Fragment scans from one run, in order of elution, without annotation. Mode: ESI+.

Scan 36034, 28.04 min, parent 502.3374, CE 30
strong (>30%): 64.8172 71.4302 88.1119 173.2436 188.7531 193.5896 198.5091 199.5900 262.2189 348.8735

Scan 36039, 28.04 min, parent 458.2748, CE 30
strong (>30%): 59.0604 74.0968 88.1120 104.9917 253.9371

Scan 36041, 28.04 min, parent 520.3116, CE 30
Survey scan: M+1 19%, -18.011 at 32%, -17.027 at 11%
strong (>30%): 55.2347 59.6392 88.1119 113.1738 184.8569 195.6218

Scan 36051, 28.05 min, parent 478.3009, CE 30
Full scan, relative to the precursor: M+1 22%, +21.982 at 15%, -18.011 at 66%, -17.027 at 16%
strong (>30%): 58.0589 84.0805 95.0852 99.0442 101.0595 111.0803 115.0759 214.1490 232.1723 270.2194

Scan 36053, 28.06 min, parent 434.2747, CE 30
strong (>30%): 69.0961 74.0964 88.1121 97.0646 179.0286

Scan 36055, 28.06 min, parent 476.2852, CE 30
strong (>30%): 59.8884 88.1118 94.0675 99.0441 382.7876

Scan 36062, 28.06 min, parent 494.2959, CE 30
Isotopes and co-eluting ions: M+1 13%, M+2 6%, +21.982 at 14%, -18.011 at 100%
strong (>30%): 81.0231 87.0518 117.0238 338.0926

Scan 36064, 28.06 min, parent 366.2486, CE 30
strong (>30%): 54.9027 55.0811 100.8881 207.8816

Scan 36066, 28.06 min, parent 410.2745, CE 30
strong (>30%): 62.9823 69.8812 75.9230 88.1125 105.8682 111.1519 154.1723 218.0777 297.1324

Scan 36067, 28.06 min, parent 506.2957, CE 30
strong (>30%): 59.0602 60.9752 70.0876 88.1118 97.0649 99.0440 104.1005 116.8747 123.0804 222.0827 314.1942
medium (5-30%): 136.1154

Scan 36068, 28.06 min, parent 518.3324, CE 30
strong (>30%): 59.0603 81.9294 88.1122 99.0439 140.8865 171.0258 314.9374 366.3889 404.1677

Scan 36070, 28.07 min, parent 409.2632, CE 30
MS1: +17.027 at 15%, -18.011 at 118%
strong (>30%): 127.0772 134.9602 206.7924 361.8416

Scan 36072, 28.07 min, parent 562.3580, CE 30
strong (>30%): 88.1120 119.0818 234.1417 288.3400 360.2940 457.7021

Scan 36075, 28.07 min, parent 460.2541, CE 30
strong (>30%): 82.2410 88.1119 102.0793 240.3211 286.4900

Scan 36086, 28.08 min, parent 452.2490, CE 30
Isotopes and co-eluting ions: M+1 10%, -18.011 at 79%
strong (>30%): 122.0348 151.1836 261.1087 306.8091

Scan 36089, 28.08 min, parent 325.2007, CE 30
strong (>30%): 123.0806 260.2452

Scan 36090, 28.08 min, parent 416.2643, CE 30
strong (>30%): 83.0476 88.1120 109.0660 144.1496

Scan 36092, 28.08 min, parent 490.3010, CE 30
strong (>30%): 62.0037 88.1120 113.0594 123.0802 333.9740

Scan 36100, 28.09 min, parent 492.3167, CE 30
strong (>30%): 59.0602 74.0963 82.0996 85.9589 88.1119 181.1714

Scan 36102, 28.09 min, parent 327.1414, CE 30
strong (>30%): 104.9386 117.0554 184.8028 222.1859 322.9116

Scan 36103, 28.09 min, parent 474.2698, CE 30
strong (>30%): 59.0602 71.0579 88.1121 150.1423

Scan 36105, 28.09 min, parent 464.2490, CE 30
strong (>30%): 69.9688 88.1116 97.0645 134.9567 358.7002

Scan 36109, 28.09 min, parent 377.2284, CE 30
strong (>30%): 59.0602 71.0493 89.9258 99.0440 140.1710 329.3639

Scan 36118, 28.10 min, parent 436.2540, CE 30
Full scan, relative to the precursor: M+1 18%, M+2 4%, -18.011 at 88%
strong (>30%): 73.0125 74.0967 97.0647 113.0603 165.0954 237.2042 249.8021 337.1542

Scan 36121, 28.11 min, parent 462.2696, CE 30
strong (>30%): 88.1117 97.0648 99.0443 101.0596 102.1269 212.1588

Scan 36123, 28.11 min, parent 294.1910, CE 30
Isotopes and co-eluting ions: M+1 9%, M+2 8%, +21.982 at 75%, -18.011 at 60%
strong (>30%): 51.4773 58.9479 58.9979 60.5098 62.4919 70.9336 88.7225 141.7520 142.5489

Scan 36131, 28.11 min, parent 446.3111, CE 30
strong (>30%): 88.1121 99.0438 109.1009
medium (5-30%): 62.0101 125.1466 127.9193 182.8410

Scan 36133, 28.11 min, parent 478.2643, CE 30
strong (>30%): 97.0644 99.0437 154.9096 169.0855 205.7999 394.9532

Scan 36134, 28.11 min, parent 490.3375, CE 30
strong (>30%): 62.0260 76.1017 88.1121 97.0649 100.0430 111.0807 123.0809 423.1392

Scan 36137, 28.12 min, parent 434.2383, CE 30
strong (>30%): 74.0964 78.1556 88.1119 90.5278 96.7747 155.4162 162.6479 338.4168

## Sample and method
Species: Caenorhabditis elegans
MS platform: Thermo Orbitrap ID-X Tribrid
Sample: genotype: wild type; medium: NGM plates with OP50, 51 mM NaCl; method: positive mode lipidomics, C18; time: day 1 adult; material: whole worms (day 1 adults); sample source: C.Elegans tissue
Study: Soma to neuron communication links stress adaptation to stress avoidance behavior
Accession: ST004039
